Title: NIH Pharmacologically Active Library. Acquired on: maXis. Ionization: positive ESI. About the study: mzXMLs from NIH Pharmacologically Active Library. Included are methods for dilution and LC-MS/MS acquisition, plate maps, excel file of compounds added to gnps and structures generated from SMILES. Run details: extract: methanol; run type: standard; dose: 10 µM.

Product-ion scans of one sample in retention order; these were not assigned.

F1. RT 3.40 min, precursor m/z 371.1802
103.018 33
103.058 19
105.072 28
107.051 17
110.099 11
119.046 17
120.045 11
133.059 14
137.064 15
147.044 15
150.058 18
162.860 11
163.039 37
164.044 15
164.072 27
176.074 18
180.065 100
181.066 17
198.127 11
206.079 16
223.110 39
224.113 11

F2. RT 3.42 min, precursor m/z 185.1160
46.049 49
95.053 44
101.950 35
104.028 46
105.036 39
112.057 43
118.061 46
118.938 47
121.026 100
121.053 35
126.971 43
127.894 46
131.078 39
135.046 50
136.016 35
143.074 36
147.044 84
148.046 82
161.906 43
164.073 85
169.075 48
177.054 38

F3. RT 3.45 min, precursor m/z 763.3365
101.986 14
117.851 17
158.967 11
179.106 14
180.066 15
189.102 14
223.109 15
256.102 12
258.957 15
276.952 15
281.078 16
391.282 20
392.194 16
393.159 100
393.458 12
409.120 11
437.095 12
462.118 13
486.823 18
590.393 14
655.378 15
656.163 15

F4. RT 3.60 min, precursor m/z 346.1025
49.936 24
112.110 21
123.118 23
123.985 24
126.013 31
129.006 23
140.968 25
141.019 29
143.093 25
157.977 22
169.017 62
171.014 26
191.989 24
202.104 20
202.927 25
217.966 24
223.071 24
232.980 23
250.004 100
251.003 22
252.002 20
346.105 55

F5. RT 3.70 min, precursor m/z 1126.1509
90.870 27
107.963 23
133.055 30
134.997 18
178.117 26
203.960 32
205.053 30
205.134 100
206.115 21
293.355 33
327.231 17
514.950 18
546.040 17
548.901 25
565.693 23
579.016 17
672.966 16
677.766 20
764.945 20
825.145 19
948.115 21
993.995 15

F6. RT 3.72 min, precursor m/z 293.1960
68.984 17
75.940 18
95.962 19
108.870 16
111.007 15
114.089 30
114.105 21
138.130 20
139.039 19
139.998 19
145.046 17
153.062 15
159.042 23
161.049 18
171.074 15
189.081 16
194.082 30
194.916 15
195.085 15
202.114 17
212.097 100
230.105 37

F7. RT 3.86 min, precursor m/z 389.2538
102.909 28
134.087 21
149.019 56
162.066 7
166.975 27
178.129 22
193.064 28
205.130 100
219.141 12
219.215 20
220.005 15
254.124 25
282.882 19
294.037 15
296.109 28
303.116 31
304.358 29
309.221 20
330.201 21
344.822 22
372.149 21
387.223 25

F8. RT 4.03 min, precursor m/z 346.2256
102.052 37
131.085 51
139.862 42
145.047 44
147.022 40
153.044 50
171.050 53
172.040 42
174.074 50
190.921 36
202.106 47
212.144 46
215.082 38
230.139 100
236.961 63
246.167 52
259.069 48
260.927 34
271.146 38
286.203 42
287.204 42
303.192 37

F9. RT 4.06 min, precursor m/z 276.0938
73.945 67
83.898 82
95.098 62
155.088 76
158.095 73
165.994 73
166.903 65
172.119 69
174.020 91
176.087 69
178.073 67
187.930 82
188.921 87
191.082 71
198.923 62
202.083 65
207.122 100
216.937 87
218.061 80
234.953 65
251.169 64
269.876 71

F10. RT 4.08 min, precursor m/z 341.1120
102.048 20
121.053 81
126.047 17
137.016 29
139.062 18
144.060 18
149.015 34
157.988 53
161.018 25
163.098 39
164.101 27
172.040 17
177.010 52
179.025 26
181.063 82
181.105 16
182.069 18
189.020 100
191.018 32
224.974 35
226.976 25
271.143 19

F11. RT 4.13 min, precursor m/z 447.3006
124.076 15
131.973 16
205.136 11
237.102 12
246.983 10
257.125 20
261.030 15
277.098 12
313.185 16
343.257 9
349.848 9
391.260 13
406.825 9
440.129 9
447.295 100

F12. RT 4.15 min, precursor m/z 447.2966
149.029 83
151.146 73
190.001 47
197.078 67
217.900 47
221.102 62
236.156 51
242.927 58
250.741 67
253.136 50
256.960 30
288.754 55
321.032 35
341.243 30
351.026 14
378.791 59
381.460 100
399.150 50
405.806 58
445.267 50

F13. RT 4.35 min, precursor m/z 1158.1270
132.983 22
237.109 100
409.229 25
464.260 30
495.788 30
521.902 23
696.664 19
724.206 22
745.061 34
816.699 39
846.897 34
850.736 29
858.206 30
873.115 18
883.171 23
936.117 36
944.062 23
945.016 18
965.315 29
1059.905 25
1110.544 23
1155.407 17

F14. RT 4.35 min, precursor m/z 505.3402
147.058 16
152.974 13
167.114 16
226.033 12
249.098 11
267.804 12
271.796 16
313.090 10
317.770 15
319.191 12
327.977 12
338.854 12
350.210 19
350.862 12
353.143 14
368.889 11
408.231 12
429.286 11
465.681 17
465.809 12
472.941 13
505.334 100

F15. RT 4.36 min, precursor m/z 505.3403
65.989 5
179.004 7
186.076 6
195.822 6
196.919 6
207.173 5
210.244 8
227.066 5
238.222 6
261.107 9
262.112 8
270.131 8
327.220 8
327.991 5
331.221 6
336.914 6
384.354 8
393.839 8
410.849 7
441.236 7
450.169 5
505.335 100

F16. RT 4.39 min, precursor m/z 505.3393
61.042 4
132.889 4
132.986 3
202.105 4
214.925 4
232.946 3
273.073 4
285.183 5
306.904 4
313.203 4
316.101 5
319.201 4
329.882 4
389.250 4
396.778 4
402.492 7
405.392 4
431.238 5
447.287 4
487.319 4
492.765 4
505.334 100

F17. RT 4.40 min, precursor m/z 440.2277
98.950 27
128.065 34
139.115 33
140.066 25
167.119 100
168.120 34
178.133 35
179.137 23
206.132 27
220.924 23
221.105 27
308.192 31
309.144 26
323.214 24
332.900 22
338.216 24
347.710 33
365.821 38
397.290 26
398.946 24
410.204 26
438.306 23

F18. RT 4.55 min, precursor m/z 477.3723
92.065 10
132.919 9
150.117 10
167.117 9
186.927 8
250.114 9
250.176 100
251.124 26
251.180 27
252.133 11
252.187 12
277.012 11
291.911 14
324.967 8
332.215 12
354.210 12
356.116 8
367.736 10
369.214 9
413.868 8
454.377 8
475.330 10

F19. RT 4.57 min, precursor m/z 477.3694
156.156 9
199.148 8
205.127 12
209.040 8
226.827 9
227.874 8
242.124 9
248.926 9
250.177 100
251.130 10
251.184 21
252.851 8
253.139 8
256.975 8
262.115 9
291.891 9
292.143 9
301.165 10
412.905 9
415.205 9
449.207 9
475.315 9

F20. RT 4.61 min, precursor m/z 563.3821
199.241 6
218.108 5
250.172 4
255.099 5
276.995 5
291.106 4
291.130 4
302.901 4
319.180 5
324.848 4
335.178 5
340.879 4
377.865 5
394.744 6
397.116 4
454.767 5
456.836 5
515.076 5
521.851 4
561.359 5
561.836 5
563.376 100

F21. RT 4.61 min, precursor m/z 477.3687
202.117 8
210.241 6
213.966 11
214.919 11
215.100 8
215.132 12
250.176 100
250.256 4
250.760 8
251.113 4
251.183 41
251.779 5
267.088 7
293.164 9
295.192 5
329.232 5
332.868 7
351.861 4
472.188 5
475.251 8
475.290 5
475.325 7

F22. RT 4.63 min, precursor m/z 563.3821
133.991 2
184.110 2
191.116 2
231.191 2
237.964 2
252.755 2
273.159 4
275.698 3
316.681 3
322.188 3
334.173 2
341.802 2
344.198 2
355.972 2
378.360 2
422.055 3
432.732 2
457.011 2
528.863 2
535.779 3
561.525 2
563.375 100

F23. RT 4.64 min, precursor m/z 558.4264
115.966 51
139.074 60
186.979 48
203.162 61
250.184 58
266.909 60
273.031 100
290.933 70
311.026 57
325.092 55
332.879 54
347.132 49
349.189 55
353.367 60
383.386 42
449.485 51
459.669 52
462.867 51
466.776 69
471.073 78
476.067 42
541.469 66

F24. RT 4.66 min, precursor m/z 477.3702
143.908 6
177.933 10
203.074 8
214.108 9
248.919 6
249.095 6
250.177 100
251.180 40
251.968 10
252.180 8
252.901 6
255.930 6
285.153 7
299.082 6
299.144 7
309.165 7
329.185 8
362.900 6
374.753 8
429.281 6
463.316 7
475.271 8

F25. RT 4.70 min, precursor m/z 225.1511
98.045 41
105.068 37
106.095 37
107.085 45
109.103 39
116.980 35
120.959 41
122.078 37
123.118 62
133.087 36
134.067 36
139.040 38
140.040 41
144.076 37
146.109 41
149.099 53
152.954 44
171.109 78
183.099 47
190.951 41
210.128 68
225.152 100

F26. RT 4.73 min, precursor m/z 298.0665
104.012 33
131.033 23
132.142 9
133.082 24
146.860 28
154.084 24
160.981 7
165.991 32
171.913 34
184.105 19
199.123 22
213.011 100
214.015 31
227.069 27
245.109 23
256.197 29
259.848 3

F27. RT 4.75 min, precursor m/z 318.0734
91.050 23
98.885 26
104.059 24
119.072 21
128.011 24
148.866 22
166.094 26
183.803 27
186.065 22
187.025 32
197.082 27
201.067 35
205.136 22
213.005 100
213.082 22
218.189 21
219.018 40
223.116 23
233.025 21
248.022 24
261.068 29
262.080 21

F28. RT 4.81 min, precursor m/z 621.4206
143.091 29
206.015 22
216.861 26
251.056 20
255.100 23
289.069 21
295.182 21
296.096 27
333.959 20
337.105 16
343.766 14
402.146 18
427.338 19
433.901 15
437.391 21
454.823 18
456.782 23
464.754 20
522.807 14
535.300 18
536.770 24
621.423 100

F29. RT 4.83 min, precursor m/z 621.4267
136.065 56
212.899 54
215.146 61
219.943 56
240.927 54
297.089 56
330.917 67
344.090 69
373.913 53
376.952 47
380.019 64
412.225 63
414.836 50
490.333 47
493.061 54
528.904 66
543.978 53
544.707 76
564.703 50
569.870 100
583.843 56
619.453 84

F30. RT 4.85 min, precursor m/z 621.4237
139.067 4
179.076 4
215.152 3
216.925 4
238.892 5
270.887 4
285.106 4
309.161 4
316.129 5
324.374 4
340.346 3
390.256 4
392.879 4
412.921 4
416.946 4
429.287 4
430.016 4
430.321 4
445.032 4
462.079 4
510.407 4
621.419 100

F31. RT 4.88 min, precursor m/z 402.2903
100.042 22
103.016 19
143.055 26
147.027 18
154.101 22
155.042 18
158.118 36
174.077 56
175.083 17
210.091 19
211.218 19
215.778 21
230.049 19
230.138 100
231.139 39
240.140 19
249.139 19
253.167 19
286.196 38
290.156 18
302.109 18
343.272 19

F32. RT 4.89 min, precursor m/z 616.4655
175.127 78
218.915 96
228.094 96
237.231 53
241.082 59
289.072 96
308.378 100
310.928 55
321.835 82
335.083 63
343.139 59
354.843 67
419.964 82
454.937 96
494.026 53
501.232 51
505.773 49
540.211 61
560.616 71
568.229 78
587.615 63
599.081 61

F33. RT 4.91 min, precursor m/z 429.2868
47.029 18
58.924 19
113.000 24
145.088 18
174.930 17
195.097 22
201.012 19
216.117 16
257.170 19
264.735 18
279.079 21
295.209 20
296.123 19
312.890 21
331.037 16
335.342 19
345.129 29
363.116 17
371.816 16
381.877 17
405.161 21
429.285 100

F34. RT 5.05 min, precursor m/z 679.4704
226.989 55
285.117 73
312.872 78
376.737 51
398.768 53
424.106 100
434.984 58
437.212 51
451.040 58
458.331 87
463.026 75
479.766 53
526.637 73
538.086 69
579.931 91
603.044 67
621.333 85
636.823 51
640.560 51
653.134 64
677.435 47
677.700 75

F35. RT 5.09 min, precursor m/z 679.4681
101.062 3
128.061 3
226.902 3
242.205 3
258.794 4
272.949 3
378.264 3
408.956 3
415.084 4
424.963 3
443.518 4
449.296 3
463.275 3
518.027 3
524.566 3
528.480 3
573.512 4
579.802 3
589.654 3
606.950 3
647.920 3
679.458 100

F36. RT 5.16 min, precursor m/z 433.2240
63.039 21
105.070 19
129.058 31
133.061 27
136.121 22
137.098 20
182.099 20
195.130 21
220.842 24
228.131 27
271.911 20
290.987 23
303.112 21
306.870 23
310.924 29
324.059 23
326.810 20
337.389 21
344.024 31
345.399 26
375.073 22
433.220 100

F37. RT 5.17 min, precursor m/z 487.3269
119.084 25
204.876 13
208.832 21
221.928 21
233.053 19
237.157 13
250.876 14
251.122 17
255.927 15
265.934 14
306.156 20
324.848 16
330.255 14
333.191 16
367.018 13
376.810 15
392.844 14
398.819 14
433.026 14
445.263 15
446.250 15
487.320 100

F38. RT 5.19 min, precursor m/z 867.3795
142.157 3
186.049 3
223.149 3
242.762 2
257.914 3
292.302 2
295.893 3
325.893 3
341.927 3
357.442 4
372.848 3
390.099 3
417.378 3
437.196 7
449.258 3
452.982 3
453.167 100
454.170 22
455.167 13
456.180 4
529.765 3
865.451 2

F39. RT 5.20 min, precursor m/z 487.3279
119.088 25
124.983 27
189.028 21
194.810 25
197.092 24
228.081 26
229.059 28
235.102 20
250.183 18
259.066 24
261.136 24
270.128 24
282.912 26
290.977 22
332.904 25
371.175 22
393.231 23
395.816 33
406.439 20
410.829 20
445.269 27
487.327 100

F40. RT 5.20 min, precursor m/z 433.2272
91.058 29
98.014 28
111.020 31
119.088 73
130.057 34
135.078 100
136.085 66
160.050 40
166.038 34
169.070 29
170.044 28
173.000 27
175.834 26
180.084 28
190.015 28
206.890 36
216.085 33
259.874 38
285.187 34
303.113 34
303.134 28
341.250 33

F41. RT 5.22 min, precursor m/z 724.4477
159.970 20
168.023 16
210.129 18
306.239 17
313.234 17
327.079 21
397.838 15
402.971 26
407.885 16
431.147 19
437.191 100
437.286 20
438.027 15
438.195 66
444.906 15
451.208 17
471.168 15
489.135 19
613.932 25
653.432 16
685.426 23
688.847 18

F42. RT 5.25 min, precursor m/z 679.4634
200.961 39
229.050 34
255.049 30
279.924 38
338.132 36
357.917 30
367.835 33
411.047 46
416.184 42
425.944 33
436.816 33
437.180 69
463.926 31
518.760 37
523.048 31
523.144 32
542.322 36
555.130 38
633.932 31
668.554 39
677.432 100
679.460 74

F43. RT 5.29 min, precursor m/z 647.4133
52.970 4
126.120 3
134.962 3
175.106 4
176.161 3
180.004 3
185.856 4
241.248 4
269.151 3
269.190 3
297.172 3
319.845 4
333.191 3
335.003 3
335.198 100
335.329 3
336.198 19
337.201 8
337.236 3
353.208 28
354.203 4
355.211 3

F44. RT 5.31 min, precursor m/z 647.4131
335.198 100
336.201 22
337.203 2
341.194 3
353.209 21
354.209 3
497.797 2

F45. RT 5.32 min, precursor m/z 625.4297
121.099 9
149.129 9
161.094 11
163.108 9
175.113 10
189.125 9
199.112 9
211.148 21
237.160 11
239.143 12
253.195 16
254.199 11
255.174 21
267.213 9
268.184 9
269.189 10
270.200 9
277.195 10
295.205 30
296.204 13
313.215 100
314.219 21

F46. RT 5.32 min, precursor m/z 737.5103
177.132 90
234.002 82
253.069 80
273.120 94
288.889 88
295.199 88
313.213 82
315.199 82
319.198 82
344.080 86
350.198 82
376.813 100
401.184 88
420.841 84
423.774 86
429.186 82
441.182 78
459.205 80
508.503 88
580.290 80
721.551 84
721.813 82

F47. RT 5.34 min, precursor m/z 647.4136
101.914 3
107.052 3
134.997 3
135.080 3
161.097 3
246.907 3
249.086 4
264.881 3
276.002 3
287.750 3
292.786 3
299.681 3
334.861 3
334.941 3
335.076 4
335.197 100
336.199 30
337.207 6
353.208 27
354.214 7
376.223 3
402.225 4

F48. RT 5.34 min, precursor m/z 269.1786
67.989 46
98.978 57
107.085 55
119.082 49
133.107 61
136.091 66
139.074 61
141.986 49
149.131 100
150.134 46
151.160 61
153.161 57
166.009 71
167.144 84
172.127 52
176.003 48
186.133 55
191.028 46
195.136 53
207.996 47
236.122 55
267.059 46

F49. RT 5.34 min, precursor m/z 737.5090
155.074 6
209.990 6
287.153 8
329.311 6
338.392 6
345.105 8
367.098 6
372.088 6
382.892 6
397.386 9
406.423 7
415.785 6
429.372 6
437.190 10
487.341 7
539.822 6
566.114 8
609.138 6
621.168 6
686.958 6
725.550 8
737.501 100

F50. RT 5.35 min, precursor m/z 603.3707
187.017 9
193.991 10
226.911 10
240.029 10
245.144 10
274.902 10
283.117 9
289.194 10
290.204 15
290.241 9
291.075 9
291.155 100
292.154 17
293.175 12
293.225 9
300.143 12
306.689 8
355.196 8
416.744 8
428.696 10
485.094 9
489.285 10

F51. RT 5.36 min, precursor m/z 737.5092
101.020 69
132.990 56
209.115 92
315.383 64
322.174 56
323.258 61
325.728 66
332.835 56
340.960 81
368.897 59
378.907 56
379.892 100
437.180 76
465.290 63
513.520 66
525.199 58
543.519 73
556.476 61
573.250 59
582.248 58
587.109 68
695.425 66

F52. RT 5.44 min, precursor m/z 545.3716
155.069 97
221.120 57
231.776 83
233.838 57
270.875 100
273.159 64
308.137 59
316.887 62
323.247 59
331.758 85
334.898 64
337.107 62
360.879 66
363.235 86
424.984 91
432.927 83
433.793 67
439.165 62
477.980 90
483.339 72
483.965 59
505.362 79

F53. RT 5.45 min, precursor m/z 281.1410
55.028 33
91.962 27
96.065 42
105.072 82
106.077 29
128.954 37
133.064 100
134.071 38
158.080 37
159.922 24
177.917 26
178.925 30
183.924 31
197.912 41
205.065 13
212.934 29
234.191 30

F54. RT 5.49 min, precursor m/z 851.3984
248.904 28
293.103 24
323.163 37
324.153 25
335.138 24
348.119 29
375.096 32
409.128 23
423.467 23
427.321 23
434.286 22
437.191 100
438.175 36
438.215 26
439.193 26
451.222 23
461.122 23
501.370 24
511.168 27
522.188 31
589.064 28
675.985 23

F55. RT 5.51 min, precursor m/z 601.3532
115.063 8
241.035 8
296.068 11
317.151 9
322.953 9
323.159 100
324.172 16
325.173 13
335.153 16
339.161 9
343.091 10
350.276 10
355.158 9
410.256 10
452.071 8
461.049 9
462.524 11
487.253 8
513.654 9
545.306 9
599.338 8
599.382 11

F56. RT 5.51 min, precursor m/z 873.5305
115.076 18
134.997 23
163.984 24
282.297 19
301.175 26
317.144 22
318.148 36
335.153 66
336.149 33
353.151 48
373.187 17
374.052 18
405.160 18
501.779 22
539.267 41
539.554 24
595.333 100
596.334 29
597.353 21
598.243 18
606.748 18
672.238 18

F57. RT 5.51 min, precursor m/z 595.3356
99.128 41
148.990 41
207.133 48
259.092 31
265.107 31
265.133 30
265.172 35
266.707 34
295.123 41
317.143 59
318.032 31
323.164 31
327.087 33
335.150 55
336.158 62
353.173 100
359.266 33
455.272 31
484.205 38
503.278 34
539.249 34
580.381 33

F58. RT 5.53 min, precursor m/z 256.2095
74.879 11
98.972 48
128.988 45
129.074 52
145.969 51
151.148 28
156.076 69
157.093 46
170.103 48
170.153 30
171.068 45
171.105 92
172.108 41
183.059 68
184.109 100
185.116 22
197.111 17
202.094 58
228.912 38
234.956 44
254.197 49

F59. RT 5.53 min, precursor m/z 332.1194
95.045 28
105.044 25
114.013 25
121.073 24
122.067 23
123.039 45
124.056 33
130.064 23
137.096 24
141.010 32
154.017 100
170.062 26
175.146 24
184.073 25
185.076 25
187.148 27
212.072 27
232.962 26
252.098 24
276.057 24
277.071 25
278.042 28

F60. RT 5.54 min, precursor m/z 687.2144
147.075 21
150.103 27
175.995 27
241.929 23
258.944 26
297.831 23
298.026 50
339.071 21
341.070 24
344.948 24
353.140 27
354.096 100
354.873 25
355.103 60
356.096 68
437.207 31
506.794 27
524.647 29
535.411 24
599.169 25
636.280 23
685.420 46

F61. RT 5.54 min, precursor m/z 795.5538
139.070 19
311.915 21
318.029 20
323.146 21
390.237 16
394.206 18
415.258 16
427.214 19
434.851 17
448.094 17
481.782 16
504.923 23
521.170 16
522.862 22
531.765 19
538.339 17
580.789 18
596.234 25
620.747 16
708.062 19
709.816 18
795.544 100

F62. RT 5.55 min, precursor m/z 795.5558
219.074 10
246.867 12
265.931 9
296.836 10
362.976 13
369.788 10
370.922 10
400.821 11
410.095 11
450.178 16
466.205 11
504.798 12
508.139 13
516.247 11
523.663 14
533.873 9
619.067 9
669.094 10
790.466 11
791.920 14
793.658 12
795.544 100

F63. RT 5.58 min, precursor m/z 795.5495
252.123 14
282.170 14
316.016 13
337.097 11
348.959 14
391.846 11
401.271 16
413.099 16
441.065 10
456.913 12
525.002 12
527.043 13
543.727 14
621.461 13
652.019 10
652.497 14
661.982 14
669.593 16
685.430 12
699.955 11
733.199 10
795.540 100
